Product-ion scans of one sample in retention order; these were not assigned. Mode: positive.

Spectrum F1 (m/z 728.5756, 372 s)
{"mass_to_charge": [184.0737, 534.5199, 556.5069, 680.4995, 717.5881, 728.5732], "intensity": [34, 4, 24, 49, 100, 40]}

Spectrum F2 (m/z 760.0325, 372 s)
{"mass_to_charge": [184.0720, 516.5133, 534.5125, 534.5285, 579.5353, 581.4008, 696.4641, 715.4577, 715.4807, 716.5119, 716.5463, 760.0397], "intensity": [6, 2, 2, 2, 75, 2, 3, 5, 3, 3, 2, 100]}

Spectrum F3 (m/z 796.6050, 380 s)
{"mass_to_charge": [262.0510, 327.2907, 579.5363, 580.5387, 796.6046], "intensity": [3, 3, 100, 3, 90]}

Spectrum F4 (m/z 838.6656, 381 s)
{"mass_to_charge": [88.1123, 262.0497, 539.2786, 579.5454, 580.5463, 597.4944, 681.5106, 721.4813, 740.5676, 765.5203, 780.5486, 807.0056, 807.4873, 808.4854, 808.5405, 820.5647, 821.4896, 821.5333], "intensity": [29, 2, 2, 37, 16, 7, 10, 15, 9, 3, 100, 4, 3, 4, 4, 4, 4, 3]}

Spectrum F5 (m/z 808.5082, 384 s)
{"mass_to_charge": [184.0737, 451.2209, 538.2465, 721.4774, 808.5052], "intensity": [2, 3, 1, 36, 100]}

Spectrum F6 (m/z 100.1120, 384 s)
{"mass_to_charge": [53.0434, 55.0576, 55.0788, 83.0875, 100.1144], "intensity": [5, 100, 3, 95, 94]}

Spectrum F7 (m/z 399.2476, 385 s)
{"mass_to_charge": [59.0649, 88.1134, 98.9834, 101.0946, 173.0968, 180.9829, 199.0704, 256.9634, 256.9779, 299.1520, 299.1657, 338.9687, 378.7731, 381.2996, 382.2021, 399.2472], "intensity": [12, 4, 1, 16, 6, 10, 23, 35, 14, 15, 20, 57, 22, 14, 3, 100]}

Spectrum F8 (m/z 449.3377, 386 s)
{"mass_to_charge": [59.0627, 59.0838, 449.3377], "intensity": [61, 2, 100]}

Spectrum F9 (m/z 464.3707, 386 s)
{"mass_to_charge": [73.0484, 74.0994, 447.1034, 447.1213, 464.3767], "intensity": [3, 73, 12, 12, 100]}

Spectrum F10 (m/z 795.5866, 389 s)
{"mass_to_charge": [579.5342, 700.2773, 778.5599], "intensity": [100, 3, 17]}

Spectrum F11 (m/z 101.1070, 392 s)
{"mass_to_charge": [55.0585, 56.0615, 59.0634, 60.0478, 82.9984, 83.0865, 84.0926, 101.1091], "intensity": [7, 8, 36, 2, 1, 1, 12, 100]}

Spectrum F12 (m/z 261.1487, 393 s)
{"mass_to_charge": [54.9952, 98.9767, 99.9799, 139.9984, 140.0057, 141.0062, 141.0397, 156.9751, 158.9965, 159.0325, 160.0015, 160.0353, 160.0444, 200.9676, 201.0673, 201.0917, 219.0560, 244.1081], "intensity": [4, 100, 25, 3, 20, 17, 7, 5, 19, 31, 27, 22, 4, 7, 20, 2, 9, 4]}

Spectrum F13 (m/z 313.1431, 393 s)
{"mass_to_charge": [59.0618, 65.0451, 91.0571, 98.9793, 149.0237, 205.0887, 294.8679], "intensity": [2, 5, 79, 4, 100, 45, 2]}

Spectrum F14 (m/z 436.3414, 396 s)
{"mass_to_charge": [57.0708, 71.0873, 88.1106, 113.1346, 121.0266, 149.0231, 167.0324, 261.1482, 271.9747, 279.1591, 279.1794, 319.1960, 376.0282, 391.2829, 419.3183, 436.3428], "intensity": [2, 2, 1, 4, 2, 66, 11, 7, 6, 9, 2, 1, 3, 63, 4, 100]}

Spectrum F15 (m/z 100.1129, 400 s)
{"mass_to_charge": [53.0407, 55.0574, 83.0874, 100.1146], "intensity": [4, 100, 71, 74]}

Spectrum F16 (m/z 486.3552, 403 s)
{"mass_to_charge": [88.1138, 217.9668, 260.0171, 304.0032, 322.0153, 399.2567, 426.0413, 456.1904, 486.3580], "intensity": [43, 11, 2, 3, 8, 9, 6, 13, 100]}

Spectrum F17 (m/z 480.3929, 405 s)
{"mass_to_charge": [88.1137, 89.1192, 100.1163, 177.0941, 281.0584, 293.1360, 445.3487], "intensity": [100, 44, 6, 22, 7, 3, 8]}

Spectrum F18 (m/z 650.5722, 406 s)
{"mass_to_charge": [88.1129, 563.4008, 563.4330, 650.5779], "intensity": [33, 29, 10, 100]}

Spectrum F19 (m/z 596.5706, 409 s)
{"mass_to_charge": [59.0618, 88.1167, 102.1275, 250.2504, 268.2601, 477.3837, 477.3967, 532.5247, 596.5712], "intensity": [18, 3, 1, 2, 4, 1, 4, 4, 100]}

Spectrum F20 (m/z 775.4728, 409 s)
{"mass_to_charge": [445.2027, 715.4579, 716.4756, 775.4817], "intensity": [27, 100, 2, 13]}

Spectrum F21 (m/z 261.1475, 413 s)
{"mass_to_charge": [54.9910, 97.9939, 98.9760, 99.9801, 140.0010, 140.9601, 141.0054, 141.0423, 159.0020, 159.0324, 159.9645, 159.9967, 160.0087, 160.0351, 178.0443, 200.9727, 201.0099, 201.0268, 201.0596, 201.1078, 203.1274], "intensity": [3, 4, 100, 35, 21, 6, 33, 3, 24, 20, 2, 2, 6, 23, 6, 3, 10, 18, 17, 4, 6]}

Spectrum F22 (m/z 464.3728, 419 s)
{"mass_to_charge": [74.0981, 88.1116, 149.0229, 207.0251, 341.0136, 343.9024, 419.3139, 429.0906, 431.0707, 431.0987, 447.1184, 464.3743], "intensity": [78, 2, 2, 5, 4, 4, 4, 2, 4, 4, 8, 100]}

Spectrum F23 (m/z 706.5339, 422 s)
{"mass_to_charge": [552.5249, 565.5203, 575.5170, 671.4005, 706.5245], "intensity": [2, 100, 16, 7, 32]}

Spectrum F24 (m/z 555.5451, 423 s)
{"mass_to_charge": [253.2738, 254.2732, 264.2678, 265.2726, 266.2774, 267.2790, 283.2868, 284.2911, 507.5236, 519.5267, 535.5254, 537.5366, 537.6017, 555.5445], "intensity": [3, 3, 14, 31, 23, 10, 5, 3, 4, 10, 7, 100, 2, 23]}

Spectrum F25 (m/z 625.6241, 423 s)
{"mass_to_charge": [74.0985, 264.2682, 282.2791, 516.5119, 534.5227, 534.5646, 552.5044, 552.5305, 625.6298], "intensity": [27, 28, 5, 10, 77, 4, 6, 21, 100]}

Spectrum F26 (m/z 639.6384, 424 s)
{"mass_to_charge": [88.1138, 252.2672, 264.2687, 282.2827, 504.5218, 516.5139, 534.5223, 552.5360, 639.6382], "intensity": [41, 1, 14, 2, 1, 3, 36, 13, 100]}

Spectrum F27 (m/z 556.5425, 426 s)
{"mass_to_charge": [133.0871, 177.1161, 253.2674, 254.2688, 264.2643, 265.2729, 266.2780, 267.2774, 268.2845, 283.2867, 285.2952, 371.2264, 508.5357, 520.5381, 536.5153, 536.5415, 537.5332, 538.5389, 539.3927, 539.4178, 556.5467], "intensity": [6, 2, 4, 3, 9, 27, 36, 17, 7, 6, 2, 30, 6, 8, 3, 15, 5, 100, 2, 4, 35]}

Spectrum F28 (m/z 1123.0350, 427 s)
{"mass_to_charge": [571.5081, 844.5688, 847.2714, 847.7732, 1123.0360], "intensity": [11, 2, 100, 6, 72]}

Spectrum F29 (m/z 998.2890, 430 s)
{"mass_to_charge": [147.0697, 207.0357, 221.0854, 223.0635, 267.0004, 281.0503, 295.1027, 297.0845, 341.0188, 355.0703, 369.1191, 371.1020, 415.0366, 429.0885, 445.1205, 503.1081, 519.1372, 651.1436, 784.6042, 947.2226, 963.2518, 998.2872], "intensity": [1, 1, 1, 1, 2, 6, 1, 1, 7, 20, 1, 20, 1, 16, 14, 8, 3, 1, 1, 1, 12, 100]}

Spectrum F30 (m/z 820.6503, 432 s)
{"mass_to_charge": [184.0744, 762.6024, 820.6552], "intensity": [12, 100, 18]}

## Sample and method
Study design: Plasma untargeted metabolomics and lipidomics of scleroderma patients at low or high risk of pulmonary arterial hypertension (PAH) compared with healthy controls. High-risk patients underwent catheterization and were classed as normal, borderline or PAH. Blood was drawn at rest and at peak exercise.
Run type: standard
Method: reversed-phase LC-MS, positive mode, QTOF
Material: lipid standards
Data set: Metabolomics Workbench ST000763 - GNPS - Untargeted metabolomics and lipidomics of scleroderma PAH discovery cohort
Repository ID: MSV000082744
